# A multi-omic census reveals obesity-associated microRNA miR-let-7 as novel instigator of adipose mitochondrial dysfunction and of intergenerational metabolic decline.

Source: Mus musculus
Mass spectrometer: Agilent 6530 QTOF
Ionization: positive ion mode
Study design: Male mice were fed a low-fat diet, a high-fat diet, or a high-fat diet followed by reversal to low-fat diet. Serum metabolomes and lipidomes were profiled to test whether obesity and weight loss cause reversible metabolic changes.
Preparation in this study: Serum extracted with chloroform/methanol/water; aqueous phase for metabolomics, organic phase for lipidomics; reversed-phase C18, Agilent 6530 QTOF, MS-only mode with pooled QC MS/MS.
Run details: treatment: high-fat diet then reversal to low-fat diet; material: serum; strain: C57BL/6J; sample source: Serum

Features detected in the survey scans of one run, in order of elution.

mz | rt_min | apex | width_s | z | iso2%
924.702 | 0.87 | 1.6e3 | 1 | - | -
259.065 | 0.88 | 3.3e3 | 2 | - | -
452.844 | 0.88 | 2.4e3 | 2 | - | -
228.955 | 0.88 | 1.8e3 | 2 | - | -
122.924 | 0.88 | 8.1e2 | 2 | - | -
343.021 | 0.88 | 6.7e2 | 3 | - | -
974.809 | 0.88 | 3.6e3 | 1 | - | -
106.951 | 0.88 | 3.0e3 | 2 | - | -
538.797 | 0.89 | 2.2e3 | 1 | - | -
148.936 | 0.89 | 2.2e3 | 3 | - | -
536.800 | 0.89 | 2.0e3 | 1 | - | -
606.781 | 0.89 | 1.8e3 | 1 | - | -
274.881 | 0.90 | 3.5e3 | 2 | - | -
400.828 | 0.90 | 2.9e3 | 3 | - | -
402.824 | 0.90 | 2.8e3 | 2 | - | -
344.866 | 0.90 | 2.4e3 | 2 | - | -
596.756 | 0.90 | 2.2e3 | 1 | - | -
276.878 | 0.90 | 2.0e3 | 2 | - | -
528.770 | 0.90 | 1.7e3 | 1 | - | -
526.771 | 0.90 | 1.6e3 | 1 | - | -
200.040 | 0.90 | 1.5e3 | 3 | - | -
404.822 | 0.90 | 9.9e2 | 1 | - | -
427.150 | 0.90 | 9.8e2 | 3 | - | -
656.719 | 0.90 | 8.9e2 | 1 | - | -
332.840 | 0.90 | 2.7e3 | 2 | - | -
390.799 | 0.90 | 2.6e3 | 2 | - | -
392.796 | 0.90 | 2.4e3 | 3 | - | -
334.838 | 0.90 | 2.2e3 | 3 | - | -
460.781 | 0.90 | 2.1e3 | 2 | - | -
394.793 | 0.90 | 1.5e3 | 2 | - | -
448.757 | 0.90 | 1.3e3 | 2 | - | -
520.737 | 0.90 | 1.2e3 | 2 | - | -
408.775 | 0.90 | 9.1e2 | 3 | - | -
762.604 | 0.90 | 8.8e2 | 2 | - | -
266.850 | 0.91 | 2.3e3 | 3 | - | -
508.711 | 0.91 | 1.4e3 | 2 | - | -
452.752 | 0.91 | 1.2e3 | 2 | - | -
636.658 | 0.91 | 1.1e3 | 2 | - | -
626.624 | 0.91 | 9.5e2 | 2 | - | -
398.747 | 0.91 | 7.8e2 | 3 | - | -
438.731 | 0.91 | 7.2e2 | 3 | - | -
440.724 | 0.91 | 1.7e3 | 3 | - | -
322.813 | 0.91 | 1.5e3 | 3 | - | -
326.807 | 0.91 | 9.7e2 | 2 | - | -
634.662 | 0.91 | 9.1e2 | 2 | - | -
506.715 | 0.91 | 8.7e2 | 2 | - | -
568.669 | 0.91 | 8.7e2 | 2 | - | -
152.068 | 0.92 | 1.8e3 | 2 | - | -
382.767 | 0.92 | 1.7e3 | 3 | - | -
518.738 | 0.92 | 1.3e3 | 3 | - | -
576.703 | 0.92 | 1.1e3 | 2 | - | -
348.080 | 0.93 | 3.5e3 | 2 | - | -
189.160 | 0.93 | 2.5e3 | 4 | - | -
235.055 | 0.93 | 1.3e3 | 2 | - | -
213.073 | 0.93 | 9.3e2 | 2 | - | -
646.678 | 0.93 | 7.1e2 | 2 | - | -
113.021 | 0.93 | 2.8e3 | 2 | - | -
384.764 | 0.93 | 1.0e3 | 2 | - | -
225.034 | 0.94 | 3.3e3 | 2 | - | -
98.919 | 0.94 | 2.4e3 | 12 | - | -
112.896 | 0.94 | 1.3e3 | 11 | - | -
134.019 | 0.94 | 1.3e3 | 2 | - | -
207.014 | 0.94 | 1.2e3 | 4 | - | -
498.684 | 0.94 | 8.9e2 | 2 | - | -
430.698 | 0.94 | 2.1e3 | 9 | - | -
316.775 | 0.94 | 1.6e3 | 2 | - | -
249.003 | 0.94 | 1.4e3 | 3 | - | -
461.776 | 0.94 | 8.2e2 | 3 | - | -
274.792 | 0.94 | 7.6e2 | 7 | - | -
81.022 | 0.94 | 7.6e2 | 5 | - | -
138.906 | 0.95 | 3.4e3 | 12 | - | -
492.845 | 0.95 | 2.8e3 | 5 | - | -
170.088 | 0.95 | 2.7e3 | 3 | - | -
432.694 | 0.95 | 2.7e3 | 2 | - | -
258.820 | 0.95 | 2.6e3 | 8 | - | -
140.903 | 0.95 | 2.4e3 | 12 | - | -
221.029 | 0.95 | 2.2e3 | 3 | - | -
374.736 | 0.95 | 2.1e3 | 9 | - | -
490.653 | 0.95 | 1.8e3 | 4 | - | -
285.904 | 0.95 | 1.8e3 | 3 | - | -
88.076 | 0.95 | 1.7e3 | 2 | - | -
200.861 | 0.95 | 1.6e3 | 8 | - | -
446.669 | 0.95 | 1.2e3 | 7 | - | -
343.860 | 0.95 | 1.2e3 | 3 | - | -
498.833 | 0.95 | 1.2e3 | 2 | - | -
185.960 | 0.95 | 1.2e3 | 3 | - | -
60.081 | 0.95 | 1.1e3 | 3 | - | -
448.671 | 0.95 | 1.1e3 | 2 | - | -
844.592 | 0.95 | 1.1e3 | 5 | - | -
846.591 | 0.95 | 1.0e3 | 4 | - | -
668.716 | 0.95 | 1.0e3 | 4 | - | -
376.733 | 0.95 | 9.9e2 | 7 | - | -
504.629 | 0.95 | 9.7e2 | 3 | - | -
606.568 | 0.95 | 9.7e2 | 4 | - | -
786.631 | 0.95 | 9.6e2 | 4 | - | -
84.045 | 0.95 | 9.1e2 | 2 | - | -
554.798 | 0.95 | 8.7e2 | 2 | - | -
672.708 | 0.95 | 8.4e2 | 5 | - | -
155.042 | 0.95 | 8.2e2 | 2 | - | -
784.438 | 0.95 | 8.2e2 | 6 | - | -
